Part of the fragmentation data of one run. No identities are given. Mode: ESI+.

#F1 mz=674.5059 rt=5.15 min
strong (>30%): 233.174 392.250 649.535 657.479 674.510
medium (5-30%): 130.063 172.018 199.111 230.029 231.020 231.054 232.169 269.989 289.162 307.939 354.930 397.220 399.035 410.170 415.079 447.292 489.252 508.881 521.262 523.186 549.329 576.521 618.819 631.012 632.227 652.133 654.299 659.004 665.548 668.477 671.494

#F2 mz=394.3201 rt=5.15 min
strong (>30%): 112.086 376.332 392.332
medium (5-30%): 95.058 125.041 132.011 136.075 155.007 181.008 193.107 203.179 206.933 214.227 214.977 216.029 216.930 223.959 242.975 247.076 256.764 263.030 288.300 317.996 334.939 335.170 337.086 338.061 343.362 358.013 365.226 376.264 376.291 377.321 379.329 391.132 392.281

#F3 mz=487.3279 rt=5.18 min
strong (>30%): 487.325
medium (5-30%): 88.041 144.048 162.110 179.909 224.871 233.097 237.928 243.071 250.944 272.154 299.261 310.994 313.272 315.157 322.936 323.028 324.173 334.291 343.110 357.000 385.908 391.098 401.157 401.696 406.275 410.302 423.353 439.233 441.019 442.889 445.276 453.992 464.009 471.299 485.259

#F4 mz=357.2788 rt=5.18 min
strong (>30%): 357.275
medium (5-30%): 81.067 83.087 85.029 93.070 99.044 109.060 109.107 119.076 121.105 127.014 135.113 147.118 159.102 163.145 173.128 177.127 179.018 187.141 195.135 202.173 207.172 215.176 221.156 222.961 225.155 244.219 263.100 275.202 297.164 306.151 306.863 331.221 334.110 334.655 339.245

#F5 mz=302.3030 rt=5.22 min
strong (>30%): 162.000 189.074 201.084 206.104 212.238 233.049 233.078 235.038 239.936 240.913 242.040 247.066 257.012 284.280 285.200 299.175

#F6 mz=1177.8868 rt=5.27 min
strong (>30%): 357.280 785.594
medium (5-30%): 358.283 375.291 786.597 787.601
weak (<5%): 215.180 339.269 359.287 376.294 767.582

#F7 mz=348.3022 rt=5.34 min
strong (>30%): 348.299
medium (5-30%): 95.064 97.097 112.085 151.096 161.018 177.024 179.128 192.965 215.088 217.012 223.127 246.984 278.253 287.018 287.114 295.308 296.094 296.988 303.186 308.106 310.112 311.257 323.135 330.210 334.023 336.379 338.041
weak (<5%): 158.070 189.161 288.917 289.106 294.890 336.038 346.314

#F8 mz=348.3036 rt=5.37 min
strong (>30%): 348.300
medium (5-30%): 95.061 107.080 112.085 138.058 207.140 229.041 251.069 259.011 264.085 265.846 278.950 292.086 292.208 292.914 300.098 305.084 309.195 312.078 312.974 320.149 320.263 330.106 346.201
weak (<5%): 124.079 134.977 136.121 224.922 269.044 330.239

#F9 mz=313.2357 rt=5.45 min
strong (>30%): 149.059 313.236
medium (5-30%): 114.966 143.996 155.149 160.922 172.950 198.033 219.976 245.076 269.192 286.130 287.090 291.110 293.253 295.226 311.130

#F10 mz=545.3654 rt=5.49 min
strong (>30%): 545.368
medium (5-30%): 98.987 147.117 156.997 163.122 164.005 195.947 207.995 221.087 260.979 337.114 379.022 386.174 407.160 432.064 445.537 446.401 446.827 470.307 479.019 481.028 483.005 485.494 490.984 494.243 495.921 498.275 503.323 511.789 512.118 520.557 520.836
weak (<5%): 231.066 390.142 429.855 524.046

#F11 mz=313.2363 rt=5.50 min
strong (>30%): 313.234
medium (5-30%): 149.060 180.932 227.065 254.116 288.937 311.206
weak (<5%): 131.090 149.040 150.067 175.102 190.064 195.024 222.002 253.174 261.165 268.265 269.135 270.971 272.997 279.218 289.144 293.114 295.233 297.158 300.043 308.083 311.135

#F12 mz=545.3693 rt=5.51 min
strong (>30%): 545.369
medium (5-30%): 104.105 124.035 140.957 184.074 189.044 193.911 227.083 230.079 231.024 322.127 322.271 334.153 341.189 342.840 347.946 349.333 357.144 360.706 415.262 415.312 423.115 441.219 453.935 461.088 469.059 478.134 484.239 485.237 490.796 497.153 500.197 504.316 514.872 515.102 526.187

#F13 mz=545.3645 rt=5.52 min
strong (>30%): 545.369
medium (5-30%): 148.008 162.083 162.111 186.982 221.127 241.090 248.964 268.984 271.204 283.063 285.227 304.982 315.355 320.992 337.099 355.407 371.149 418.061 429.240 435.012 438.734 462.070 473.134 483.449 484.958 487.103 496.190 507.123 509.554 511.489 512.540 516.007 530.285 531.187 543.332

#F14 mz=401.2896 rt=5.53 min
strong (>30%): 401.290
medium (5-30%): 165.088 210.971 292.027 299.134 343.189 385.888 390.030 399.318
weak (<5%): 99.984 160.016 163.156 167.098 177.021 191.013 202.987 230.869 262.141 263.989 266.831 292.106 303.190 308.191 308.984 321.003 331.216 338.384 340.120 341.132 364.189 365.373 371.075 378.884 383.310 399.208 399.254

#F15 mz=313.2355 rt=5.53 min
strong (>30%): 313.238
medium (5-30%): 95.084 105.033 149.060 150.070 156.938 162.995 171.021 185.106 187.094 192.104 218.040 221.201 235.887 237.126 259.128 270.134 278.221 306.938
weak (<5%): 210.089 229.055 295.235 300.161

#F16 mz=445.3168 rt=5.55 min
strong (>30%): 445.317
medium (5-30%): 132.010 151.015 156.079 160.089 160.937 163.016 164.942 182.076 183.021 186.023 210.142 240.976 266.828 292.917 303.106 324.017 329.188 344.960 348.967 350.156 352.954 365.673 374.851 394.176 394.958 401.965 407.018 407.072 412.761 423.072 425.026 441.218 443.352
weak (<5%): 176.954 190.954

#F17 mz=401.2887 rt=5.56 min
strong (>30%): 401.287
medium (5-30%): 151.091 163.085 168.009 180.101 228.219 259.093 263.931 303.218 310.859 318.660 339.239 341.244 355.213 359.126 362.079 378.959 381.791 385.265 399.303
weak (<5%): 138.058 161.980 177.020 224.939 243.912 244.018 250.866 264.131 295.193 353.125 378.006 394.930 398.941 399.233 399.273

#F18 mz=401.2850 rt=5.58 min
strong (>30%): 401.287
medium (5-30%): 95.048 133.109 142.999 148.075 206.921 218.996 234.074 245.934 258.988 296.129 317.154 317.984 325.988 331.192 335.919 338.102 339.219 368.000 396.195 399.069 399.306
weak (<5%): 196.907 275.099 368.250 399.020

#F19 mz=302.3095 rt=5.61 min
strong (>30%): 282.280 283.283 302.305
medium (5-30%): 83.084 97.101 211.123 226.980 252.231 252.271 254.285 255.289 264.267 267.288 284.259 284.297 285.298 298.099
weak (<5%): 77.005 81.067 86.044 93.071 95.084 165.165 211.208 214.951 220.901 225.158 234.930 238.252 256.253 264.222 279.936 283.931 289.937 299.900 300.276

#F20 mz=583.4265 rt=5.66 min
strong (>30%): 311.189 329.202 347.211 583.426
medium (5-30%): 293.180 312.195 330.203 348.213
weak (<5%): 294.181 297.176 312.030 313.200 331.208 337.100 346.192 349.205 351.215 493.275

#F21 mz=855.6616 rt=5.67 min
strong (>30%): 329.201 583.426 584.429
medium (5-30%): 293.181 311.190 312.194 330.203 347.212 585.433
weak (<5%): 317.209 348.216 587.408

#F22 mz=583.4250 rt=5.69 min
strong (>30%): 311.191 329.200 347.211 583.427
medium (5-30%): 130.092 199.124 239.239 252.153 280.102 294.178 299.255 312.187 321.191 330.126 334.209 348.216 350.879 354.674 397.278 435.178 455.101 468.924 483.129 558.302 567.604
weak (<5%): 181.054 285.160 311.151 311.308 313.276 316.204 317.096 327.167 330.207 346.199 539.014

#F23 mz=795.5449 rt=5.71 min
strong (>30%): 795.547
weak (<5%): 104.044 117.092 123.075 142.940 153.990 161.005 184.076 184.978 203.012 293.180 326.985 390.738 417.815 418.006 429.936 459.213 460.911 513.244 516.138 538.535 553.336 564.145 571.001 584.473 688.803 689.125 710.769 710.972 725.471 733.381 749.111 758.965 759.052 791.602 793.284

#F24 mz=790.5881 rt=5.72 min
strong (>30%): 86.095 117.086 120.082 140.066 184.072 190.173 193.996 197.986 257.076 286.133 313.973 339.220 346.953 371.137 406.109 409.181 445.288 457.897 465.163 465.306 485.221 579.012 582.851 593.219 605.043 605.808 619.955 619.983 641.036 650.583 732.111 747.393 753.087 753.415 757.016 768.812

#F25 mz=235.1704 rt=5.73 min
strong (>30%): 235.171
medium (5-30%): 85.063 123.115 137.114 177.072 179.110 196.003 205.011 211.142 212.982 213.089 219.211 230.921 230.973

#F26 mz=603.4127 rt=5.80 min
strong (>30%): 603.405
medium (5-30%): 146.048 170.079 190.944 208.957 258.070 264.274 311.279 336.075 341.288 341.311 342.316 343.322 371.159 406.116 406.176 421.276 428.095 453.041 493.128 509.983 517.218 521.247 538.112 539.277 550.822 552.503 559.036 562.981 577.236 578.257 580.319 583.339 584.303 598.308 601.196

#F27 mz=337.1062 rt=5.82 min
strong (>30%): 337.105
medium (5-30%): 273.072 296.865
weak (<5%): 117.994 132.955 193.117 209.192 210.970 215.019 256.936 275.187 283.111 289.005 295.177 299.159 310.897 316.895 318.229 335.061 335.215 335.289

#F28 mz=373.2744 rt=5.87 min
strong (>30%): 109.068 373.276
medium (5-30%): 85.025 90.056 97.069 101.061 138.137 147.044 157.096 211.154 222.947 267.173 306.998 319.120 332.135 348.697 356.286 360.002 371.168 371.370
weak (<5%): 79.054 105.069 113.965 117.035 121.040 123.079 144.091 181.118 197.980 311.952 338.254 340.756 352.963 354.302 356.094 368.794

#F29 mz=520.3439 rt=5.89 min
strong (>30%): 184.073 520.337
medium (5-30%): 79.053 86.101 104.105 124.996 126.056 147.121 161.969 166.069 184.026 185.994 197.011 207.990 225.222 234.969 240.937 241.020 243.943 254.972 258.109 263.151 348.064 377.658 382.978 431.162 441.531 444.259 445.192 447.020 455.264 474.014 484.041 489.072 502.328 518.345

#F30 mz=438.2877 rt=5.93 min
strong (>30%): 299.258 438.286
medium (5-30%): 97.099 114.090 146.057 172.025 198.090 210.136 265.964 268.266 272.131 300.261 304.066 306.017 318.188 365.308 378.237 379.234 380.300 393.033 395.040 414.232 418.050 418.393 422.264 423.262 436.282
weak (<5%): 209.153 254.046 282.282 299.222 355.224 381.164 436.213 436.322

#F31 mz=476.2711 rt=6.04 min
strong (>30%): 433.232 476.277
medium (5-30%): 120.965 125.096 164.007 313.280 339.293 387.206 415.212 416.236 434.240
weak (<5%): 137.124 153.952 162.115 240.983 256.971 259.134 314.291 339.220 339.269 339.998 353.264 372.069 385.280 414.724 415.249 424.074 427.164 430.510 431.979 433.171 435.246 450.206 455.548 460.282 472.873

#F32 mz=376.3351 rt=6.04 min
strong (>30%): 95.058 376.332
medium (5-30%): 99.987 112.085 127.020 163.148 172.912 174.105 215.991 269.938 326.114 328.943 338.215 343.219 350.884 355.222 360.241 374.195
weak (<5%): 97.103 106.051 112.070 135.967 315.218 335.985 349.326 351.129 357.221

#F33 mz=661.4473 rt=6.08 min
strong (>30%): 661.456
medium (5-30%): 105.044 140.068 159.028 162.110 177.084 183.142 226.011 229.166 253.931 266.124 270.959 284.995 337.009 338.207 355.212 388.068 434.765 467.223 470.282 475.380 477.000 492.225 532.242 545.636 556.588 562.990 567.421 569.651 582.118 596.031 596.513 610.203 619.399 641.000 658.319

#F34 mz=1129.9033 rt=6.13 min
strong (>30%): 359.296
medium (5-30%): 177.164 323.274 341.286 360.299 735.593 753.604 754.608
weak (<5%): 135.117 149.133 163.147 169.123 181.122 195.139 203.180 209.154 223.169 235.170 245.228 249.186 263.202 277.217 342.290 361.303 736.595 755.613

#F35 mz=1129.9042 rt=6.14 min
strong (>30%): 359.296
medium (5-30%): 323.274 341.285 360.299 735.594 753.604 754.608
weak (<5%): 135.117 149.132 163.148 177.164 195.138 209.154 223.169 245.229 249.186 263.202 342.290 361.303 736.598 755.614

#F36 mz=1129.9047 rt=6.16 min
strong (>30%): 359.296 753.605
medium (5-30%): 341.285 360.299 735.596 754.608 755.612
weak (<5%): 135.118 149.133 163.148 177.163 191.181 195.140 209.154 223.170 235.171 245.227 249.185 263.203 323.277 342.287 361.305 736.601

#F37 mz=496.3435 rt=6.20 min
strong (>30%): 184.075 496.342
medium (5-30%): 104.107 185.077
weak (<5%): 86.095 125.002 166.062 184.037 258.110 313.272 420.277 433.273 434.267 473.259 478.327 494.228

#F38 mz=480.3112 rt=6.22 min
strong (>30%): 339.293 480.312
medium (5-30%): 123.121 136.931 145.059 216.053 308.297 339.118 359.148 451.268 458.006 462.290 477.292 478.277
weak (<5%): 84.081 95.086 96.090 99.115 155.011 189.074 267.950 270.852 275.153 337.290 339.223 340.274 340.308 341.296 401.324 402.255 411.071 434.228 443.988 457.231 462.241 470.223

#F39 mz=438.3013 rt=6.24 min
strong (>30%): 266.287 438.297
medium (5-30%): 140.060 149.134 155.016 155.047 198.041 208.100 217.158 267.293 269.035 269.807 277.102 284.296 284.324 285.062 285.296 299.259 337.214 343.332 364.107 380.234 380.877 381.163 383.323 394.294 399.079 420.286 420.325 421.341 422.272
weak (<5%): 176.110 265.911 275.953 379.220 395.258

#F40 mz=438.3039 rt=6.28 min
strong (>30%): 266.286 284.296 438.300
medium (5-30%): 142.028 155.000 157.008 198.062 248.112 263.929 265.139 294.128 299.254 301.261 301.716 336.301 337.090 339.213 355.212 364.255 396.231 405.374 407.062 419.166 420.295 421.267 427.737 436.288
weak (<5%): 198.972 209.128 221.204 248.035 251.124 280.000 374.251 381.156 396.207

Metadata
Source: Homo sapiens
Acquired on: impact
Preparation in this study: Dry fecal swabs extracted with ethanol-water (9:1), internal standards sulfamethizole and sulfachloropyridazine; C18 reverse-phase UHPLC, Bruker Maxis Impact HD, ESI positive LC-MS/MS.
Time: day 6
Material: feces
Method: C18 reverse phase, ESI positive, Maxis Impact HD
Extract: ethanol-water (9:1)
Clinical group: healthy
Title: Malawi Legume Study
Tags: Stool, metabolomics
